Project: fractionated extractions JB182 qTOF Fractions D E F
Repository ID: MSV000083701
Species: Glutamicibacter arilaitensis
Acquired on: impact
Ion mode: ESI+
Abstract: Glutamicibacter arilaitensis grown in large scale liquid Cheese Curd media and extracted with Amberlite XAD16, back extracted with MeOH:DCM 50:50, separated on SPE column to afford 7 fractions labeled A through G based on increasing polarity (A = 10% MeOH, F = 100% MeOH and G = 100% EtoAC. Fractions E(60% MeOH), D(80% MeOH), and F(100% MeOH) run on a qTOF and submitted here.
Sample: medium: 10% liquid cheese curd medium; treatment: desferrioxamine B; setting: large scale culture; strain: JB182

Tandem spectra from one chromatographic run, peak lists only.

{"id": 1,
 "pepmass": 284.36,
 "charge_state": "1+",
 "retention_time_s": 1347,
 "peakList": [[209.12,8],[212.30,4],[217.12,5],[222.02,12],[223.00,4],[226.12,16],[227.05,12],[229.18,15],[236.16,13],[237.16,14],[238.89,22],[240.12,26],[241.02,13],[243.20,4],[247.13,44],[254.34,30],[262.14,3],[263.90,3],[265.27,100],[266.18,53],[271.10,3],[280.06,13]]}

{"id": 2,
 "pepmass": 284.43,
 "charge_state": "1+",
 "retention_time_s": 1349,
 "peakList": [[201.02,6],[208.94,5],[212.06,9],[213.32,5],[214.27,5],[215.02,7],[224.02,5],[227.04,11],[230.22,11],[233.02,10],[237.35,15],[237.94,6],[239.31,22],[240.95,9],[243.92,12],[247.19,33],[264.22,6],[265.22,100],[266.19,7],[266.96,12],[268.35,9],[271.06,18]]}

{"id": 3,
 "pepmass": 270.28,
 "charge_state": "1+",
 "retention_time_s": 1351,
 "peakList": [[201.14,3],[205.12,3],[208.89,9],[212.94,9],[215.03,5],[219.16,8],[222.14,4],[223.01,18],[225.02,3],[233.04,10],[234.25,7],[235.04,4],[235.85,3],[237.08,100],[238.02,34],[240.73,3],[250.22,8],[251.15,14],[252.04,5],[253.03,14],[257.23,3],[258.55,8]]}

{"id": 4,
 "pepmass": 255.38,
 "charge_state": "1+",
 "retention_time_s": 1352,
 "peakList": [[201.24,7],[211.16,24],[217.25,31],[219.16,73],[221.15,5],[224.80,5],[225.62,12],[227.99,17],[235.16,56],[236.02,14],[236.40,7],[237.11,100],[238.16,9],[242.04,8],[244.92,7],[252.53,6]]}

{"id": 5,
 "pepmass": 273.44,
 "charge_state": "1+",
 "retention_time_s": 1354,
 "peakList": [[200.94,19],[201.30,6],[202.00,3],[213.24,5],[215.96,34],[217.23,63],[219.46,54],[222.04,13],[226.04,10],[235.22,55],[240.15,17],[240.60,7],[244.96,37],[248.84,11],[251.05,26],[253.05,22],[254.16,48],[255.11,100],[256.10,63],[258.12,18],[269.02,19],[271.32,14]]}

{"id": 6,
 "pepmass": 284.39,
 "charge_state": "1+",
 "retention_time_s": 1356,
 "peakList": [[207.04,3],[209.02,14],[210.42,18],[212.02,18],[217.24,6],[225.05,4],[228.80,45],[229.23,17],[233.02,15],[237.04,9],[239.10,3],[241.15,6],[242.90,3],[247.24,49],[254.42,14],[257.12,44],[262.91,24],[264.14,15],[265.17,100],[266.14,24],[266.78,12],[270.94,12]]}

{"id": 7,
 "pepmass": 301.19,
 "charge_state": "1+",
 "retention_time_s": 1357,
 "peakList": [[203.06,18],[204.09,17],[218.04,14],[222.16,28],[225.25,23],[232.34,10],[240.15,100],[252.67,9],[253.13,16],[254.82,14],[263.14,35],[268.14,39],[268.96,20],[277.42,10],[281.35,24],[282.31,32],[283.11,39],[284.05,8],[285.22,12],[287.34,8],[293.55,32],[295.22,11]]}

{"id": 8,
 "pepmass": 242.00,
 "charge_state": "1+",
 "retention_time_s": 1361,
 "peakList": [[201.06,4],[204.02,14],[205.03,51],[206.12,13],[207.04,4],[212.89,4],[214.02,20],[215.20,3],[221.91,14],[223.07,100],[224.98,13],[225.32,10],[227.00,2],[228.13,28],[240.15,17]]}

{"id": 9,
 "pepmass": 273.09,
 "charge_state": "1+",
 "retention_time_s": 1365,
 "peakList": [[201.03,22],[202.10,5],[212.94,46],[213.41,7],[215.07,49],[216.79,55],[227.05,48],[234.06,32],[235.16,15],[237.20,14],[241.30,8],[244.05,13],[244.82,8],[251.25,8],[253.03,100],[254.14,28],[255.17,80],[256.04,24],[257.24,7],[260.22,25],[261.02,11],[271.04,13]]}

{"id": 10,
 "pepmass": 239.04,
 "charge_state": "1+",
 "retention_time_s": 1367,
 "peakList": [[201.08,25],[202.08,13],[203.21,26],[206.95,14],[209.05,68],[209.97,10],[211.18,16],[215.04,3],[219.14,100],[219.58,12],[220.14,15],[221.09,34],[221.93,6],[224.12,6],[229.37,16],[238.80,2]]}

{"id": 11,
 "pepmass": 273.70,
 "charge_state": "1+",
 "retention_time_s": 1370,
 "peakList": [[201.20,8],[212.00,4],[216.02,23],[217.14,12],[227.12,13],[230.02,17],[232.33,8],[240.20,3],[243.04,5],[247.22,6],[254.11,100],[255.03,81],[256.10,29],[257.30,5],[263.02,7]]}

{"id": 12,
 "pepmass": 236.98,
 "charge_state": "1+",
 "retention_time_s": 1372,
 "peakList": [[201.32,11],[202.32,8],[207.24,2],[209.00,48],[209.54,5],[213.05,8],[217.17,100],[217.93,16],[219.10,61],[220.07,17],[220.84,4],[222.15,4],[223.14,2]]}
